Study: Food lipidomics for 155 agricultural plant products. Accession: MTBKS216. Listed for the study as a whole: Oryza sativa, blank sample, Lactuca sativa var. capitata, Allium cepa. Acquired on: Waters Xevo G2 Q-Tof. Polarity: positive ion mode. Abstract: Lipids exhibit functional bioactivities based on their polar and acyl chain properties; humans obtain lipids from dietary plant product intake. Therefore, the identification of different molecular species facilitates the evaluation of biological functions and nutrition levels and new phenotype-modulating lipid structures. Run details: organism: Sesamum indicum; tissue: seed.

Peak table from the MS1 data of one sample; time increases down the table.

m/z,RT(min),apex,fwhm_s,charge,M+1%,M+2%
672.557,6.26,1.0e3,5,-,-,-
199.172,6.26,6.3e2,5,-,-,-
433.336,6.26,4.5e2,6,-,-,-
146.980,6.26,3.5e2,3,-,-,-
831.696,6.27,1.1e3,2,-,-,-
441.306,6.27,3.9e2,6,-,-,-
327.081,6.27,3.6e2,3,-,-,-
414.276,6.27,3.5e2,1,-,-,-
156.114,6.28,3.9e2,8,-,-,-
517.298,6.28,1.1e3,8,-,-,-
195.127,6.28,1.0e3,10,-,-,-
309.235,6.28,5.3e2,2,-,-,-
449.346,6.28,5.2e2,5,-,-,-
688.545,6.28,4.8e2,3,-,-,-
226.185,6.28,4.2e2,3,-,-,-
267.143,6.29,6.4e2,6,-,-,-
937.748,6.29,8.0e2,4,-,-,-
428.387,6.29,4.7e2,4,-,-,-
681.614,6.29,3.6e2,3,-,-,-
139.053,6.30,9.1e2,3,-,-,-
518.292,6.30,5.2e2,4,-,-,-
934.798,6.30,4.2e2,7,-,-,-
251.189,6.31,1.4e3,4,-,-,-
441.299,6.31,7.8e2,1,-,-,-
933.815,6.31,5.6e2,2,-,-,-
707.649,6.31,5.4e2,4,-,-,-
632.573,6.31,5.3e2,3,-,-,-
142.936,6.31,3.8e2,5,-,-,-
164.965,6.31,3.7e2,3,-,-,-
655.586,6.32,9.3e2,4,-,-,-
114.093,6.32,8.4e2,4,-,-,-
293.178,6.32,4.6e2,4,-,-,-
845.722,6.32,4.3e2,6,-,-,-
519.306,6.33,7.2e2,4,-,-,-
544.504,6.33,7.0e2,4,-,-,-
691.646,6.33,6.9e2,4,-,-,-
226.180,6.33,4.3e2,3,-,-,-
102.094,6.33,3.8e2,5,-,-,-
656.575,6.34,6.3e2,3,-,-,-
708.625,6.34,4.7e2,5,-,-,-
726.697,6.34,4.7e2,4,-,-,-
309.222,6.34,4.3e2,8,-,-,-
127.112,6.34,4.2e2,6,-,-,-
649.582,6.34,4.0e2,5,-,-,-
293.201,6.34,3.6e2,5,-,-,-
698.667,6.35,1.3e3,6,1,54,-
844.701,6.35,1.1e3,5,-,-,-
672.568,6.35,9.4e2,4,-,-,-
656.591,6.35,6.1e2,4,1,43,-
871.565,6.35,6.0e2,4,-,-,-
693.622,6.35,4.8e2,5,-,-,-
173.082,6.35,3.8e2,4,-,-,-
857.702,6.35,3.7e2,5,-,-,-
371.317,6.36,9.4e2,11,-,-,-
690.632,6.36,9.4e2,6,-,-,-
477.372,6.36,5.9e2,7,-,-,-
620.555,6.36,5.7e2,2,-,-,-
861.660,6.36,4.9e2,3,-,-,-
346.274,6.36,4.2e2,6,-,-,-
746.625,6.36,3.6e2,4,-,-,-
125.929,6.36,3.5e2,4,-,-,-
872.574,6.36,5.4e2,2,-,-,-
427.366,6.37,1.4e3,1,-,-,-
171.128,6.37,5.8e2,2,-,-,-
912.742,6.37,4.5e2,2,-,-,-
846.725,6.37,4.5e2,2,-,-,-
856.703,6.37,1.1e3,7,-,-,-
821.673,6.37,8.9e2,4,-,-,-
193.148,6.37,6.8e2,5,-,-,-
400.351,6.37,6.4e2,2,-,-,-
146.986,6.37,4.3e2,2,-,-,-
163.132,6.37,3.7e2,2,-,-,-
858.708,6.38,5.6e2,2,-,-,-
681.663,6.38,4.4e2,3,-,-,-
433.290,6.38,3.9e2,2,-,-,-
710.658,6.38,1.2e3,4,-,-,-
151.099,6.38,9.1e2,3,-,-,-
449.334,6.38,7.7e2,2,-,-,-
857.724,6.38,4.9e2,3,-,-,-
139.053,6.38,4.0e2,2,-,-,-
209.991,6.38,3.9e2,1,-,-,-
422.324,6.38,3.8e2,4,-,-,-
371.310,6.39,1.1e3,3,-,-,-
441.295,6.39,3.8e2,2,-,-,-
293.180,6.39,3.6e2,2,-,-,-
413.267,6.39,1.1e3,1,-,-,-
910.735,6.39,7.0e2,1,-,-,-
692.627,6.39,6.9e2,2,-,-,-
237.172,6.39,6.8e2,5,-,-,-
198.160,6.39,5.1e2,4,-,-,-
1070.997,6.39,3.9e2,4,1,68,-
193.144,6.40,9.2e2,4,-,-,-
910.776,6.40,6.3e2,2,-,-,-
902.738,6.40,1.3e3,4,-,-,-
207.160,6.40,7.7e2,2,-,-,-
904.730,6.40,6.3e2,4,-,-,-
226.183,6.40,4.4e2,4,-,-,-
146.981,6.40,3.8e2,6,-,-,-
680.656,6.40,1.1e3,5,-,-,-
911.735,6.40,8.0e2,3,-,-,-
885.727,6.40,7.3e2,7,-,-,-
908.769,6.40,4.2e2,3,-,-,-
327.073,6.40,3.6e2,2,-,-,-
838.676,6.41,1.3e3,2,1,44,-
519.296,6.41,1.3e3,5,-,-,-
680.633,6.41,8.3e2,3,-,-,-
195.125,6.41,6.7e2,2,-,-,-
932.792,6.41,6.4e2,2,1,41,-
544.508,6.41,6.0e2,3,-,-,-
518.298,6.41,4.4e2,4,-,-,-
902.714,6.41,1.6e3,1,-,-,-
853.634,6.41,6.8e2,5,-,-,-
859.711,6.41,4.5e2,2,-,-,-
144.980,6.42,1.0e3,1,-,-,-
907.762,6.42,9.3e2,3,-,-,-
428.377,6.42,8.8e2,3,-,-,-
195.117,6.42,3.6e2,3,-,-,-
884.737,6.42,1.4e3,4,-,-,-
279.160,6.42,1.3e3,12,-,-,-
931.764,6.42,8.1e2,2,-,-,-
710.680,6.42,6.3e2,3,-,-,-
384.339,6.42,4.1e2,4,-,-,-
117.091,6.43,4.1e2,1,-,-,-
913.765,6.43,1.4e3,6,-,-,-
710.645,6.43,6.5e2,2,-,-,-
444.402,6.43,6.1e2,2,-,-,-
237.184,6.43,4.0e2,2,-,-,-
144.983,6.43,1.1e3,19,-,-,-
309.230,6.43,1.0e3,2,-,-,-
805.657,6.43,6.6e2,1,-,-,-
969.797,6.43,6.3e2,2,-,-,-
267.143,6.43,4.3e2,2,-,-,-
842.652,6.43,4.3e2,3,-,-,-
371.320,6.44,8.5e2,4,-,-,-
393.293,6.44,7.3e2,9,-,-,-
906.776,6.44,1.6e3,3,-,-,-
519.285,6.44,1.1e3,2,1,37,-
517.305,6.44,6.7e2,2,-,-,-
914.770,6.44,5.0e2,2,-,-,-
933.694,6.44,4.8e2,2,-,-,-
911.764,6.45,9.2e2,1,-,-,-
193.151,6.45,7.5e2,3,-,-,-
338.342,6.45,8.3e2,7,-,-,-
886.744,6.45,6.5e2,1,-,-,-
656.584,6.45,6.0e2,4,-,-,-
870.704,6.45,4.3e2,2,-,-,-
401.212,6.45,4.2e2,2,-,-,-
139.048,6.46,6.2e2,3,-,-,-
948.815,6.46,4.6e2,2,-,-,-
185.124,6.46,4.2e2,1,-,-,-
258.121,6.46,3.8e2,3,-,-,-
519.293,6.46,9.5e2,2,-,-,-
237.168,6.46,5.6e2,3,-,-,-
146.983,6.46,4.2e2,5,-,-,-
931.781,6.46,4.1e2,2,-,-,-
970.763,6.46,3.8e2,1,-,-,-
907.774,6.47,8.4e2,5,-,-,-
449.351,6.47,7.1e2,1,-,-,-
195.123,6.47,6.2e2,4,-,-,-
914.754,6.47,6.4e2,2,-,-,-
969.814,6.47,6.1e2,1,-,-,-
433.332,6.47,5.2e2,7,-,-,-
127.113,6.47,3.8e2,2,-,-,-
879.668,6.47,3.6e2,1,-,-,-
428.382,6.47,5.9e2,3,-,-,-
848.693,6.48,6.2e2,2,-,-,-
865.666,6.48,6.5e2,1,-,-,-
400.350,6.48,5.6e2,2,-,-,-
405.278,6.48,5.5e2,2,-,-,-
229.195,6.48,4.1e2,3,-,-,-
861.720,6.49,7.2e2,4,-,-,-
933.734,6.49,6.8e2,2,-,-,-
914.789,6.49,3.9e2,1,-,-,-
906.770,6.49,1.3e3,2,-,-,-
519.290,6.49,1.1e3,2,-,-,-
384.355,6.49,6.3e2,2,-,-,-
477.369,6.49,6.3e2,8,-,-,-
279.165,6.50,8.3e2,4,1,31,-
433.324,6.50,5.8e2,2,-,-,-
571.529,6.50,5.5e2,3,-,-,-
1068.632,6.50,3.9e2,1,-,-,-
880.648,6.50,3.6e2,2,-,-,-
934.786,6.50,3.6e2,3,-,-,-
129.103,6.50,1.6e3,23,-,-,-
151.097,6.50,1.1e3,8,-,-,-
441.300,6.50,8.3e2,3,-,-,-
226.183,6.50,4.3e2,4,-,-,-
882.718,6.50,7.9e2,4,1,53,-
907.789,6.50,7.1e2,3,-,-,-
171.131,6.50,6.4e2,1,-,-,-
139.046,6.50,5.7e2,2,-,-,-
450.330,6.50,5.3e2,2,-,-,-
418.245,6.51,5.2e2,4,-,-,-
421.313,6.51,5.0e2,2,-,-,-
833.716,6.51,3.9e2,2,-,-,-
865.684,6.51,6.0e2,2,-,-,-
682.599,6.51,5.9e2,2,-,-,-
586.548,6.51,5.4e2,3,-,-,-
164.960,6.51,4.4e2,4,-,-,-
311.295,6.52,5.0e2,4,-,-,-
864.648,6.52,6.1e2,3,-,-,-
199.171,6.52,5.4e2,11,-,-,-
847.695,6.52,4.5e2,2,-,-,-
119.089,6.52,3.8e2,3,-,-,-
911.742,6.52,3.6e2,2,-,-,-
327.006,6.52,3.6e2,3,-,-,-
171.149,6.53,1.6e3,21,-,-,-
519.298,6.53,1.6e3,3,-,-,-
421.322,6.53,7.1e2,4,-,-,-
449.341,6.53,6.8e2,4,-,-,-
237.170,6.53,5.7e2,3,-,-,-
477.366,6.53,5.2e2,2,-,-,-
682.580,6.53,5.1e2,2,-,-,-
428.389,6.53,5.0e2,2,-,-,-
267.147,6.53,4.7e2,3,-,-,-
125.931,6.53,4.3e2,2,-,-,-
117.094,6.53,3.9e2,6,-,-,-
860.733,6.54,1.6e3,3,-,-,-
338.346,6.54,5.0e2,3,-,-,-
293.173,6.54,3.9e2,3,-,-,-
427.378,6.54,1.6e3,2,-,-,-
933.779,6.54,1.4e3,3,-,-,-
908.795,6.54,8.9e2,3,1,59,-
450.343,6.54,5.9e2,2,-,-,-
794.703,6.54,5.4e2,2,-,-,-
346.271,6.54,5.3e2,2,-,-,-
441.292,6.55,5.4e2,2,-,-,-
400.354,6.55,4.3e2,2,-,-,-
572.536,6.55,4.1e2,2,-,-,-
937.742,6.55,3.6e2,2,-,-,-
929.746,6.55,1.5e3,2,-,-,-
608.570,6.55,9.8e2,3,-,-,-
237.175,6.55,4.6e2,4,-,-,-
164.961,6.55,3.7e2,2,-,-,-
450.357,6.56,6.3e2,3,-,-,-
315.251,6.56,4.1e2,2,-,-,-
518.295,6.56,3.5e2,3,-,-,-
413.266,6.56,5.2e2,8,-,-,-
768.676,6.56,4.8e2,1,-,-,-
444.414,6.56,4.1e2,3,-,-,-
656.620,6.57,6.5e2,2,-,-,-
444.406,6.57,5.1e2,2,-,-,-
205.086,6.57,4.5e2,5,-,-,-
477.375,6.57,6.0e2,3,-,-,-
195.123,6.57,5.6e2,5,-,-,-
663.537,6.57,4.3e2,2,-,-,-
421.330,6.57,4.0e2,2,-,-,-
519.288,6.57,1.1e3,5,-,-,-
713.681,6.57,1.0e3,1,-,-,-
293.184,6.57,8.0e2,2,-,-,-
704.649,6.57,6.0e2,2,-,-,-
450.329,6.57,4.9e2,2,-,-,-
648.555,6.57,4.3e2,4,-,-,-
111.094,6.57,4.2e2,3,-,-,-
674.583,6.57,3.5e2,2,-,-,-
207.157,6.58,4.8e2,3,-,-,-
1070.980,6.58,3.9e2,2,-,-,-
688.673,6.58,3.6e2,3,-,-,-
428.368,6.58,8.2e2,2,-,-,-
908.747,6.58,6.6e2,4,-,-,-
433.333,6.58,5.2e2,4,-,-,-
293.200,6.59,6.2e2,4,-,-,-
631.580,6.59,4.0e2,4,-,-,-
271.236,6.59,4.0e2,3,-,-,-
428.382,6.60,6.6e2,11,-,-,-
157.136,6.60,6.2e2,5,-,-,-
901.755,6.60,4.6e2,6,-,-,-
229.204,6.60,4.2e2,5,-,-,-
111.091,6.61,6.9e2,4,-,-,-
519.298,6.61,6.4e2,6,-,-,-
939.755,6.61,6.1e2,4,-,-,-
171.133,6.61,5.9e2,7,-,-,-
418.250,6.61,4.8e2,3,-,-,-
900.772,6.62,6.8e2,6,-,-,-
694.620,6.62,6.0e2,7,-,-,-
953.789,6.63,1.3e3,3,-,-,-
891.711,6.63,1.1e3,6,-,-,-
833.216,6.63,8.5e2,6,-,-,-
670.611,6.63,4.2e2,5,-,-,-
934.692,6.63,4.1e2,7,1,82,-
877.730,6.64,1.1e3,6,1,71,33
449.334,6.64,1.0e3,9,-,-,-
932.776,6.64,7.3e2,6,-,-,-
267.156,6.65,4.1e2,5,-,-,-
193.143,6.67,9.7e2,13,-,-,-
633.582,6.67,8.9e2,3,-,-,-
309.225,6.67,8.7e2,5,-,-,-
694.642,6.67,8.1e2,4,-,-,-
634.581,6.67,6.8e2,4,-,-,-
933.701,6.67,6.5e2,3,-,-,-
156.113,6.67,6.4e2,7,-,-,-
139.047,6.67,5.7e2,8,-,-,-
647.458,6.67,5.6e2,4,-,-,-
674.574,6.67,5.1e2,5,-,-,-
926.780,6.67,4.5e2,8,-,-,-
888.768,6.68,1.3e3,8,-,-,-
709.648,6.68,4.8e2,7,-,-,-
127.109,6.68,3.6e2,5,-,-,-
413.269,6.69,5.8e2,11,-,-,-
199.170,6.69,4.7e2,3,-,-,-
401.216,6.69,3.5e2,5,-,-,-
622.579,6.70,9.5e2,3,-,-,-
151.097,6.70,7.0e2,6,-,-,-
102.092,6.70,5.3e2,5,-,-,-
433.335,6.70,4.3e2,5,-,-,-
166.962,6.70,4.1e2,5,-,-,-
198.162,6.70,5.8e2,5,-,-,-
846.707,6.71,6.5e2,2,-,-,-
982.803,6.71,4.4e2,2,-,-,-
450.341,6.71,4.3e2,2,-,-,-
237.179,6.71,3.9e2,2,-,-,-
190.958,6.71,1.5e3,5,-,-,-
449.344,6.71,6.9e2,2,-,-,-
904.761,6.72,7.1e2,4,-,-,-
418.242,6.72,6.6e2,2,-,-,-
114.094,6.72,6.0e2,7,-,-,-
346.279,6.72,5.1e2,2,-,-,-
421.324,6.72,4.7e2,10,-,-,-
130.050,6.72,3.8e2,3,-,-,-
103.112,6.72,7.8e2,18,-,-,-
102.090,6.72,7.0e2,2,-,-,-
846.732,6.72,5.6e2,3,-,-,-
908.805,6.72,5.3e2,4,-,-,-
847.710,6.72,4.9e2,3,-,-,-
441.288,6.72,4.0e2,3,-,-,-
142.940,6.72,3.9e2,11,-,-,-
371.312,6.73,9.1e2,4,-,-,-
519.296,6.73,8.6e2,9,-,-,-
862.744,6.73,7.9e2,1,1,31,-
477.370,6.73,7.3e2,4,-,-,-
887.722,6.73,5.1e2,2,-,-,-
309.229,6.73,4.7e2,2,-,-,-
518.311,6.73,4.1e2,4,-,-,-
519.273,6.73,3.6e2,3,-,-,-
860.719,6.73,7.5e2,2,-,-,-
908.795,6.73,7.2e2,4,-,-,-
198.157,6.73,5.9e2,2,-,-,-
146.980,6.73,4.7e2,9,-,-,-
622.592,6.73,3.6e2,4,-,-,-
171.131,6.74,9.7e2,2,-,-,-
773.273,6.74,6.8e2,5,-,-,-
139.045,6.74,5.1e2,3,-,-,-
167.031,6.74,4.8e2,2,-,-,-
157.131,6.74,3.9e2,3,-,-,-
895.726,6.74,3.8e2,8,-,-,-
279.159,6.74,1.0e3,24,-,-,-
884.738,6.74,1.0e3,1,-,-,-
144.980,6.74,8.4e2,2,-,-,-
441.298,6.74,5.7e2,2,-,-,-
450.358,6.74,5.3e2,2,-,-,-
485.428,6.74,4.4e2,6,-,-,-
117.091,6.74,4.3e2,13,-,-,-
517.297,6.74,9.6e2,10,-,-,-
858.711,6.74,8.7e2,4,-,-,-
195.121,6.74,7.4e2,2,-,-,-
183.106,6.74,4.3e2,2,-,-,-
772.274,6.75,1.3e3,3,1,66,53
897.756,6.75,3.7e2,4,-,-,-
371.318,6.76,8.6e2,9,-,-,-
428.377,6.76,7.4e2,6,-,-,-
293.203,6.76,4.2e2,3,-,-,-
400.348,6.76,3.7e2,10,-,-,-
884.727,6.77,1.3e3,4,1,66,-
929.816,6.77,5.7e2,5,-,-,-
144.984,6.78,1.4e3,4,-,-,-
893.708,6.78,1.4e3,2,1,65,-
915.682,6.78,9.6e2,5,1,79,-
904.758,6.79,1.2e3,3,-,-,-
931.788,6.80,1.3e3,5,-,-,-
884.741,6.80,1.3e3,7,-,-,-
902.782,6.80,8.3e2,5,-,-,-
929.767,6.80,7.7e2,4,-,-,-
914.651,6.80,5.4e2,3,-,-,-
163.136,6.80,4.4e2,4,-,-,-
918.792,6.80,3.9e2,3,-,-,-
450.333,6.80,3.5e2,4,-,-,-
444.402,6.81,1.0e3,8,-,-,-
708.637,6.81,3.5e2,5,-,-,-
897.766,6.82,7.7e2,2,-,-,-
695.640,6.82,7.0e2,5,-,-,-
958.807,6.82,5.3e2,6,-,-,-
111.092,6.82,4.6e2,9,-,-,-
157.098,6.82,3.6e2,11,-,-,-
951.779,6.83,1.3e3,8,-,-,-
880.757,6.83,4.9e2,3,-,-,-
418.242,6.83,4.8e2,15,-,-,-
854.729,6.83,3.6e2,4,-,-,-
905.775,6.84,5.8e2,9,-,-,-
226.180,6.84,5.4e2,6,-,-,-
199.170,6.84,5.2e2,6,-,-,-
1070.984,6.84,4.3e2,3,-,-,-
865.696,6.84,7.4e2,7,-,-,-
146.977,6.84,3.8e2,3,-,-,-
936.700,6.86,7.0e2,9,-,-,-
195.122,6.86,6.9e2,10,-,-,-
861.748,6.87,1.5e3,5,-,-,-
879.743,6.87,1.5e3,11,1,72,-
957.820,6.87,9.5e2,6,-,-,-
193.143,6.87,7.1e2,4,-,-,-
167.033,6.87,4.1e2,10,-,-,-
